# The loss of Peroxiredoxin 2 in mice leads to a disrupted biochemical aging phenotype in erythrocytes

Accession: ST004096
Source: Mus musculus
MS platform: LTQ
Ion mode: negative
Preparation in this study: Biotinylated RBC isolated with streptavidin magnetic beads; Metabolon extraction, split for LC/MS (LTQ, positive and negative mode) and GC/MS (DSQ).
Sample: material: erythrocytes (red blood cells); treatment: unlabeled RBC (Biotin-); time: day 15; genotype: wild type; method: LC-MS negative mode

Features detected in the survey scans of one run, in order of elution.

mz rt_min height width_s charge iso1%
362.7 5.43 4.8e3 2 - -
505.6 5.43 4.8e3 3 - -
451.5 5.43 4.8e3 3 - -
516.3 5.43 4.0e3 2 - -
604.0 5.43 3.9e3 5 - -
778.5 5.43 3.7e3 3 - -
462.4 5.43 3.3e3 6 - -
694.2 5.43 3.3e3 4 - -
566.6 5.43 2.8e3 4 - -
118.1 5.43 2.5e3 5 - -
400.2 5.43 1.2e4 6 - -
396.4 5.43 1.2e4 4 - -
416.9 5.43 1.2e4 5 - -
420.3 5.43 1.0e4 5 1 44
582.3 5.43 9.5e3 2 - -
465.5 5.43 6.2e3 3 - -
494.4 5.43 5.9e3 1 - -
492.8 5.43 5.3e3 5 - -
792.6 5.43 4.9e3 3 - -
709.2 5.43 4.9e3 3 - -
697.5 5.43 4.2e3 3 - -
154.2 5.43 3.9e3 4 - -
731.8 5.43 3.9e3 2 - -
776.6 5.43 3.1e3 4 - -
680.6 5.43 3.0e3 4 - -
910.4 5.43 2.9e3 2 - -
733.8 5.43 2.7e3 3 - -
348.6 5.44 1.2e4 2 - -
337.3 5.44 1.1e4 5 - -
430.3 5.44 8.7e3 4 - -
442.4 5.44 8.5e3 5 - -
659.7 5.44 8.4e3 1 - -
667.5 5.44 8.0e3 7 - -
500.3 5.44 6.7e3 3 - -
557.4 5.44 6.4e3 4 - -
361.3 5.44 6.2e3 4 - -
669.4 5.44 5.7e3 8 - -
570.2 5.44 1.2e4 3 - -
461.3 5.44 7.4e3 3 - -
448.4 5.44 6.6e3 5 - -
308.4 5.44 6.5e3 3 - -
676.4 5.44 4.2e3 11 - -
651.5 5.44 2.7e3 4 - -
722.4 5.45 1.2e4 6 1 63
654.6 5.45 1.1e4 9 - -
460.6 5.45 8.8e3 1 - -
590.5 5.45 6.3e3 3 - -
194.3 5.45 5.5e3 4 - -
384.7 5.45 5.4e3 3 - -
666.9 5.45 5.3e3 5 - -
472.3 5.45 4.9e3 5 - -
662.7 5.45 4.8e3 4 - -
458.4 5.45 4.2e3 5 - -
376.3 5.45 3.9e3 3 - -
320.5 5.46 1.3e4 3 - -
373.3 5.46 1.3e4 10 - -
692.1 5.46 1.1e4 3 1 36
668.7 5.46 8.3e3 6 - -
378.3 5.46 8.1e3 6 - -
414.2 5.46 8.0e3 6 - -
471.2 5.46 7.9e3 7 - -
677.7 5.46 5.6e3 5 - -
594.1 5.46 5.5e3 6 - -
738.5 5.46 5.5e3 6 - -
563.4 5.46 5.4e3 2 - -
664.7 5.46 4.8e3 5 - -
533.4 5.46 4.5e3 4 - -
226.2 5.46 4.3e3 4 - -
663.9 5.46 4.1e3 4 - -
685.9 5.46 3.1e3 3 - -
520.6 5.46 1.2e4 5 - -
580.4 5.46 8.0e3 4 1 40
416.0 5.46 6.4e3 4 - -
391.4 5.46 6.0e3 5 - -
433.7 5.46 5.6e3 6 - -
464.9 5.46 5.2e3 6 - -
369.4 5.46 4.8e3 9 - -
195.1 5.46 4.6e3 4 - -
480.6 5.46 4.6e3 2 - -
485.3 5.46 4.3e3 2 - -
894.1 5.46 4.0e3 3 - -
903.9 5.46 4.0e3 6 - -
666.0 5.46 3.9e3 2 - -
932.2 5.46 2.1e3 4 - -
382.4 5.47 1.1e4 2 - -
230.3 5.47 1.1e4 5 - -
363.3 5.47 9.0e3 2 - -
362.3 5.47 7.2e3 2 - -
492.3 5.47 6.2e3 2 - -
551.4 5.47 6.0e3 3 - -
821.2 5.47 5.6e3 2 - -
688.9 5.47 5.4e3 5 - -
690.1 5.47 4.5e3 6 - -
845.1 5.47 4.1e3 3 - -
815.5 5.47 2.3e3 3 - -
302.3 5.48 1.2e4 2 - -
393.0 5.48 1.0e4 4 - -
558.4 5.48 8.8e3 2 - -
529.2 5.48 8.0e3 2 - -
454.4 5.48 6.9e3 4 - -
693.0 5.48 6.7e3 2 - -
275.2 5.48 6.3e3 6 - -
274.5 5.48 5.9e3 2 - -
632.3 5.48 5.9e3 7 - -
572.4 5.48 9.5e3 4 - -
601.0 5.48 8.1e3 3 - -
652.6 5.48 7.3e3 4 - -
556.7 5.48 7.0e3 1 - -
562.6 5.48 6.7e3 4 - -
811.4 5.48 6.3e3 3 - -
460.3 5.48 6.2e3 2 - -
736.4 5.48 5.5e3 5 - -
859.2 5.48 4.7e3 2 - -
674.6 5.48 4.3e3 5 - -
503.5 5.48 4.1e3 5 - -
695.2 5.48 3.9e3 2 - -
170.2 5.48 3.4e3 8 - -
156.3 5.48 2.8e3 5 - -
824.2 5.48 2.8e3 4 - -
573.4 5.49 1.2e4 4 1 35
700.8 5.49 1.1e4 2 - -
561.5 5.49 9.1e3 5 - -
946.5 5.49 8.7e3 2 - -
370.3 5.49 7.6e3 2 - -
443.5 5.49 7.4e3 3 - -
266.6 5.49 6.8e3 4 - -
778.5 5.49 6.8e3 3 - -
902.8 5.49 6.4e3 7 - -
702.3 5.49 6.3e3 2 - -
878.5 5.49 6.2e3 5 - -
296.3 5.49 6.1e3 4 - -
618.5 5.49 5.4e3 5 - -
731.1 5.49 4.8e3 3 - -
587.5 5.49 4.8e3 4 - -
210.2 5.49 4.4e3 10 - -
746.7 5.49 3.7e3 4 - -
238.2 5.49 3.5e3 8 - -
868.4 5.50 1.3e4 2 1 38
443.0 5.50 1.1e4 4 - -
425.3 5.50 1.0e4 7 - -
422.4 5.50 1.0e4 3 - -
834.8 5.50 9.7e3 2 - -
292.5 5.50 9.2e3 3 - -
647.5 5.50 7.0e3 6 - -
592.6 5.50 6.5e3 6 - -
689.6 5.50 6.4e3 9 - -
235.3 5.50 5.6e3 5 - -
450.6 5.50 4.9e3 4 - -
412.2 5.50 4.6e3 4 - -
606.8 5.50 4.4e3 5 - -
435.4 5.50 4.1e3 3 - -
566.3 5.50 4.0e3 2 - -
525.0 5.50 3.5e3 6 - -
264.3 5.50 3.5e3 8 - -
449.6 5.50 3.5e3 2 - -
611.4 5.50 2.5e3 3 - -
668.0 5.50 1.0e4 8 - -
355.2 5.50 1.0e4 8 - -
424.3 5.50 8.4e3 5 - -
508.4 5.50 6.3e3 3 - -
463.3 5.50 6.0e3 4 - -
763.5 5.50 5.1e3 5 - -
708.8 5.50 4.3e3 6 - -
680.1 5.50 4.1e3 8 - -
823.4 5.50 3.2e3 2 - -
304.4 5.51 1.1e4 2 - -
413.2 5.51 9.4e3 6 - -
691.2 5.51 7.0e3 3 - -
579.1 5.51 3.7e3 2 - -
384.4 5.51 2.8e3 2 - -
242.2 5.52 1.2e4 2 - -
433.3 5.52 9.1e3 3 1 41
666.5 5.52 8.4e3 4 - -
871.2 5.52 7.3e3 2 - -
859.8 5.52 6.6e3 4 - -
774.6 5.52 6.6e3 3 - -
484.9 5.52 5.0e3 2 - -
196.2 5.52 5.0e3 14 - -
470.4 5.52 4.8e3 3 - -
837.7 5.52 3.7e3 2 - -
502.5 5.52 3.5e3 3 - -
646.6 5.52 1.2e4 11 - -
356.3 5.52 1.1e4 4 - -
867.9 5.52 1.1e4 1 - -
460.6 5.52 8.9e3 5 - -
495.1 5.52 8.7e3 3 - -
872.6 5.52 6.9e3 4 - -
496.1 5.52 6.1e3 4 - -
797.6 5.52 4.2e3 4 - -
192.2 5.52 4.2e3 11 - -
739.6 5.52 3.6e3 3 - -
504.1 5.52 3.2e3 3 - -
538.2 5.53 7.1e3 2 - -
521.5 5.53 5.8e3 6 - -
245.2 5.53 5.7e3 11 - -
170.2 5.53 4.4e3 2 - -
655.6 5.53 4.3e3 6 - -
737.4 5.53 4.3e3 6 - -
372.7 5.53 1.3e4 5 - -
395.3 5.53 1.1e4 3 - -
